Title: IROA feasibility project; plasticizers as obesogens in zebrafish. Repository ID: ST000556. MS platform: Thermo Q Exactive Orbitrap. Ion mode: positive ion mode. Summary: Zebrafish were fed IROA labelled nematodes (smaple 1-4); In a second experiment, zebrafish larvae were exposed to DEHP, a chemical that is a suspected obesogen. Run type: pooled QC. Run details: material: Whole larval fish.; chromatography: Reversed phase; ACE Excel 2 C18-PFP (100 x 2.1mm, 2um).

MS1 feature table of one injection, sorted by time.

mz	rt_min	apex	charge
149.045	14.82	1.7e5	-
303.252	14.82	6.8e4	1
224.062	14.82	5.2e4	-
508.188	14.82	4.6e4	1
167.055	14.83	2.5e5	-
285.242	14.83	3.4e4	-
336.309	14.84	2.5e5	1
319.283	14.84	1.4e5	1
341.265	14.84	1.2e5	1
850.252	14.85	5.3e4	-
852.253	14.85	3.4e4	-
210.221	14.86	4.1e4	-
85.101	14.86	3.4e4	-
377.324	14.87	1.9e5	1
399.308	14.87	1.6e5	1
84.058	14.88	4.2e4	-
851.252	14.88	4.5e4	-
239.201	14.89	3.4e4	-
238.198	14.89	8.9e4	-
84.057	14.89	4.3e4	-
329.210	14.90	3.9e4	-
81.521	14.91	6.6e4	-
84.057	14.91	3.9e4	-
275.258	14.95	2.1e5	1
297.239	14.95	1.5e5	1
292.283	14.95	1.0e5	1
333.299	14.96	2.4e5	1
151.096	14.96	5.9e4	-
459.244	14.96	4.2e4	-
355.280	14.96	2.1e5	1
84.058	14.96	4.8e4	-
141.091	14.96	3.7e4	-
784.581	14.96	3.4e4	-
299.257	14.97	1.1e5	1
83.041	14.97	3.2e4	-
85.076	14.98	7.3e4	-
81.521	14.99	6.4e4	-
261.184	15.00	6.8e4	-
81.521	15.02	5.7e4	-
84.058	15.03	4.2e4	-
304.248	15.04	4.7e4	-
309.203	15.04	3.8e4	-
199.169	15.05	2.6e5	1
111.117	15.05	1.6e5	1
403.231	15.05	1.3e5	1
425.216	15.05	4.4e4	1
758.566	15.05	4.0e4	-
289.273	15.08	1.2e5	1
311.255	15.08	1.1e5	1
306.299	15.08	9.7e4	1
301.215	15.08	6.5e4	1
102.535	15.08	3.2e4	-
107.070	15.08	4.8e4	-
299.257	15.09	9.3e4	1
95.060	15.09	5.3e4	-
255.231	15.09	4.4e4	1
85.076	15.09	1.1e5	-
84.058	15.11	4.0e4	-
371.182	15.12	1.5e5	1
219.065	15.12	3.4e4	-
349.201	15.13	2.2e5	1
366.226	15.13	9.4e4	1
81.520	15.14	4.0e4	-
88.076	15.16	1.3e5	-
84.058	15.16	4.4e4	-
285.279	15.16	3.3e4	-
482.405	15.16	3.2e4	1
85.076	15.17	7.7e4	-
300.289	15.18	1.5e5	1
312.325	15.18	3.8e4	-
81.521	15.19	4.5e4	-
253.288	15.20	5.5e4	-
125.096	15.21	2.9e5	1
443.238	15.21	1.4e5	1
438.284	15.21	8.6e4	1
403.247	15.21	5.4e4	1
143.106	15.21	6.1e4	-
84.058	15.21	4.2e4	-
88.076	15.22	1.3e5	-
85.076	15.23	6.2e4	-
280.263	15.23	4.4e4	1
221.153	15.24	1.1e5	1
438.379	15.25	4.2e4	1
429.261	15.26	1.7e5	1
424.307	15.26	4.7e4	1
90.526	15.28	1.2e5	-
834.596	15.30	3.3e4	-
393.330	15.31	3.4e4	-
283.262	15.32	4.3e4	1
85.076	15.33	7.3e4	-
90.526	15.34	1.1e5	-
85.076	15.35	9.0e4	-
394.354	15.35	6.0e4	1
338.342	15.36	5.2e4	-
356.353	15.36	3.7e4	-
378.333	15.36	3.6e4	1
83.041	15.37	3.3e4	-
434.465	15.37	4.1e4	-
81.520	15.37	3.8e4	-
84.058	15.38	4.6e4	-
88.076	15.38	1.4e5	-
684.204	15.38	4.0e4	-
108.081	15.39	5.1e4	-
138.066	15.39	3.8e4	-
227.200	15.39	3.5e4	-
119.086	15.42	2.2e5	1
221.153	15.45	1.7e5	1
350.325	15.45	6.9e4	1
228.232	15.45	4.7e4	1
217.159	15.45	4.2e4	-
333.299	15.45	3.3e4	-
327.325	15.47	3.9e4	-
279.158	15.49	1.1e5	1
167.034	15.49	4.1e4	-
251.047	15.50	8.4e4	1
429.261	15.50	5.9e4	1
149.023	15.50	1.3e5	-
407.278	15.50	7.0e4	1
85.076	15.52	7.9e4	-
94.065	15.54	5.4e4	-
95.060	15.55	6.6e4	-
88.076	15.56	1.4e5	-
286.309	15.58	4.6e4	-
135.080	15.59	8.0e4	-
289.273	15.59	3.5e4	-
90.977	15.59	1.1e5	-
96.056	15.60	3.8e4	-
119.086	15.60	3.5e4	-
81.520	15.60	3.3e4	-
85.076	15.60	1.1e5	-
371.315	15.60	6.4e4	-
311.294	15.62	1.1e5	1
87.055	15.62	4.6e4	-
333.276	15.62	3.3e4	-
98.071	15.62	3.2e4	-
434.468	15.64	4.1e4	-
433.983	15.66	3.5e4	-
538.147	15.67	4.7e4	-
582.209	15.67	3.6e4	1
559.132	15.68	2.3e5	1
223.063	15.68	1.6e5	-
519.140	15.68	1.3e5	1
537.148	15.68	8.0e4	-
568.188	15.68	4.5e4	1
297.080	15.68	4.3e4	1
539.147	15.68	3.4e4	1
167.055	15.68	4.4e4	-
149.044	15.68	3.3e4	-
190.071	15.69	5.6e4	-
71.085	15.71	3.7e4	-
81.520	15.71	3.5e4	-
924.270	15.72	5.0e4	-
925.271	15.72	4.9e4	1
85.076	15.72	1.6e5	-
113.071	15.72	5.3e4	-
325.309	15.73	4.5e4	-
111.522	15.73	4.3e4	-
90.526	15.73	1.2e5	-
83.080	15.74	4.9e4	-
85.101	15.74	4.3e4	-
353.218	15.74	3.6e4	-
389.267	15.74	5.1e4	-
116.053	15.74	3.6e4	-
256.299	15.75	1.8e5	1
122.071	15.75	6.5e4	-
133.076	15.75	4.4e4	-
149.082	15.75	4.0e4	-
136.062	15.75	3.5e4	-
393.204	15.75	6.6e4	-
433.986	15.75	4.4e4	-
784.590	15.75	3.3e4	-
71.085	15.75	1.5e5	1
84.058	15.75	7.9e4	-
243.382	15.75	6.1e4	-
452.240	15.76	2.6e5	-
721.575	15.76	3.5e4	-
219.175	15.76	8.5e4	-
85.101	15.76	6.3e4	-
235.205	15.76	5.6e4	-
83.040	15.76	5.0e4	-
304.298	15.77	1.1e5	-
393.199	15.77	9.0e4	-
71.083	15.77	3.9e4	-
80.948	15.77	9.4e4	-
241.890	15.77	5.7e4	-
384.324	15.78	3.7e4	-
74.060	15.78	2.1e5	-
85.101	15.78	5.5e4	-
81.520	15.78	5.2e4	-
211.206	15.78	3.3e4	-
90.976	15.79	1.2e5	-
84.057	15.79	6.3e4	-
243.387	15.79	6.1e4	-
71.083	15.79	4.3e4	-
242.183	15.80	3.2e5	-
111.522	15.80	3.6e4	-
83.041	15.81	4.0e4	-
74.060	15.81	1.9e5	-
331.284	15.81	8.4e4	-
313.272	15.81	6.8e4	-
423.293	15.81	3.7e4	-
784.580	15.81	3.2e4	-
242.299	15.82	2.0e5	-
356.351	15.82	6.5e4	-
370.355	15.82	6.0e4	-
434.467	15.82	4.6e4	-
270.277	15.82	4.1e4	-
127.111	15.82	2.2e5	1
422.289	15.82	1.5e5	-
405.261	15.82	9.9e4	1
646.539	15.82	4.6e4	1
925.269	15.82	3.7e4	-
109.101	15.82	3.5e4	-
427.244	15.83	1.2e5	1
81.520	15.83	5.7e4	-
90.507	15.83	4.0e4	-
84.058	15.85	6.6e4	-
81.520	15.85	4.4e4	-
71.060	15.86	5.0e4	-
85.076	15.86	1.9e5	-
83.041	15.87	4.5e4	-
83.081	15.88	4.5e4	-
74.060	15.88	1.9e5	-
84.058	15.89	6.2e4	-
71.085	15.89	5.6e4	-
81.520	15.89	4.4e4	-
242.389	15.92	6.7e4	-
433.991	15.92	4.4e4	-
99.531	15.92	1.1e5	-
71.085	15.92	4.6e4	-
85.076	15.94	1.3e5	-
242.187	15.96	5.0e4	-
434.000	15.96	3.7e4	-
88.076	15.96	1.4e5	-
83.041	15.96	3.3e4	-
434.466	15.99	4.6e4	-
81.520	15.99	3.9e4	-
332.278	16.04	2.5e5	1
259.190	16.04	4.6e4	1
337.235	16.04	2.8e5	1
85.076	16.04	1.6e5	-
83.041	16.05	3.3e4	-
80.948	16.06	1.0e5	-
239.236	16.07	3.2e4	-
313.273	16.08	1.6e5	1
256.263	16.09	2.0e5	1
85.076	16.09	1.1e5	-
255.231	16.09	8.0e4	1
389.267	16.10	7.9e4	1
429.261	16.10	3.7e4	1
127.112	16.15	2.2e5	1
422.291	16.15	5.3e4	1
427.243	16.15	4.2e4	1
88.076	16.16	1.3e5	-
282.279	16.17	1.3e5	1
437.231	16.17	1.5e5	-
80.948	16.17	9.7e4	-
453.242	16.17	7.7e4	-
84.058	16.17	4.6e4	-
81.521	16.17	3.5e4	-
434.466	16.18	4.3e4	1
85.076	16.19	8.5e4	-
111.522	16.21	3.5e4	-
434.467	16.24	4.6e4	1
702.217	16.27	4.0e4	1
90.976	16.28	1.4e5	-
90.526	16.30	8.0e4	-
411.211	16.32	4.0e4	-
85.076	16.33	8.8e4	-
95.060	16.36	6.6e4	-
88.076	16.38	1.4e5	-
85.076	16.38	1.4e5	-
90.526	16.40	7.2e4	-
462.360	16.41	2.5e5	1
445.334	16.41	1.9e5	1
468.320	16.43	1.0e5	-
422.291	16.43	3.3e4	1
405.262	16.43	4.1e4	1
179.070	16.49	5.4e4	-
434.466	16.52	3.9e4	1
131.533	16.52	3.5e4	-
85.076	16.53	9.9e4	-
433.990	16.54	3.8e4	-
85.076	16.54	1.4e5	-
85.076	16.57	1.0e5	-
190.050	16.62	3.8e4	-
71.086	16.63	6.3e4	-
449.337	16.63	3.3e4	1
279.158	16.63	1.7e5	1
436.340	16.63	8.2e4	1
90.526	16.64	8.9e4	-
167.033	16.64	7.7e4	1
422.327	16.64	7.5e4	-
113.132	16.64	4.2e4	-
429.240	16.65	5.8e4	-
81.520	16.65	3.4e4	-
371.100	16.69	1.8e5	1
223.063	16.69	1.4e5	-
642.210	16.69	4.6e4	1
633.150	16.70	2.2e5	1
445.120	16.70	9.6e4	1
402.357	16.71	4.5e4	-
126.077	16.74	3.7e4	-
81.520	16.74	4.1e4	-
369.350	16.76	1.7e5	-
90.526	16.76	8.5e4	-
206.894	16.78	4.9e4	-
539.484	16.79	3.6e4	-
758.219	16.79	3.6e4	-
81.520	16.81	4.3e4	-
167.100	16.82	8.3e4	-
776.228	16.82	4.2e4	1
228.195	16.83	3.4e4	-
218.919	16.84	4.7e4	-
102.535	16.84	3.8e4	-
208.890	16.84	3.4e4	-
721.573	16.86	5.0e4	-
72.081	16.86	7.5e4	-
130.061	16.86	4.7e4	-
579.479	16.86	3.6e4	-
107.967	16.87	1.0e5	-
130.098	16.87	6.6e4	-
196.864	16.87	4.2e4	-
80.948	16.87	1.4e5	-
162.102	16.87	3.6e4	-
165.113	16.88	2.5e5	-
226.951	16.88	1.4e5	-
108.081	16.88	1.1e5	-
230.140	16.88	9.4e4	-
133.076	16.88	6.0e4	-
82.945	16.88	5.1e4	-
160.087	16.88	4.3e4	-
165.925	16.88	3.7e4	-
100.112	16.88	3.7e4	-
94.065	16.89	1.1e5	-
139.097	16.89	4.5e4	-
102.535	16.89	3.3e4	-
102.074	16.89	2.7e5	-
88.076	16.89	2.0e5	-
172.152	16.89	3.8e4	-
100.076	16.89	3.5e4	-
122.547	16.90	1.3e5	-
81.520	16.90	4.7e4	-
216.922	16.90	1.3e5	-
146.980	16.92	2.2e5	1
104.107	16.92	1.2e5	-
122.097	16.93	4.7e4	-
167.012	16.93	4.5e4	-
102.535	16.93	3.6e4	-
158.964	16.97	5.2e4	-
141.102	16.97	4.9e4	-
177.113	16.98	6.9e4	-
353.218	16.98	5.6e4	-
114.091	16.98	4.8e4	-
111.066	16.99	1.6e5	1
206.140	16.99	6.1e4	-
137.107	16.99	3.9e4	-
123.092	16.99	1.6e5	-
699.594	16.99	6.7e4	-
289.177	16.99	4.9e4	-
225.135	16.99	4.8e4	-
81.520	16.99	4.7e4	-
811.595	16.99	3.9e4	-
248.169	17.00	1.4e5	-
74.096	17.00	7.6e4	-
102.535	17.00	3.5e4	-
102.068	17.00	3.3e4	-
112.087	17.01	2.1e5	-
99.091	17.01	1.4e5	-
151.098	17.01	1.1e5	-
86.060	17.01	7.0e4	-
115.086	17.01	6.6e4	-
142.098	17.01	5.9e4	-
129.066	17.01	5.6e4	-
119.081	17.01	3.4e4	-
117.066	17.02	2.9e5	-
181.084	17.02	4.4e4	-
97.052	17.02	1.6e5	-
114.068	17.02	1.2e5	-
139.074	17.02	8.7e4	-
127.086	17.02	6.9e4	-
188.093	17.02	6.7e4	-
181.108	17.02	6.6e4	-
160.074	17.02	3.3e5	-
162.090	17.02	1.4e5	-
169.085	17.02	8.1e4	-
76.039	17.02	5.5e4	-
164.082	17.02	4.8e4	-
80.050	17.03	2.2e5	-
138.102	17.03	2.2e5	-
199.085	17.03	1.6e5	-
177.077	17.03	1.4e5	-
178.084	17.03	1.4e5	-
154.098	17.03	1.3e5	-
135.066	17.03	1.3e5	-
119.060	17.03	1.0e5	-
146.071	17.03	8.9e4	-
150.102	17.03	7.8e4	-
97.063	17.03	7.5e4	-
187.098	17.03	7.5e4	-
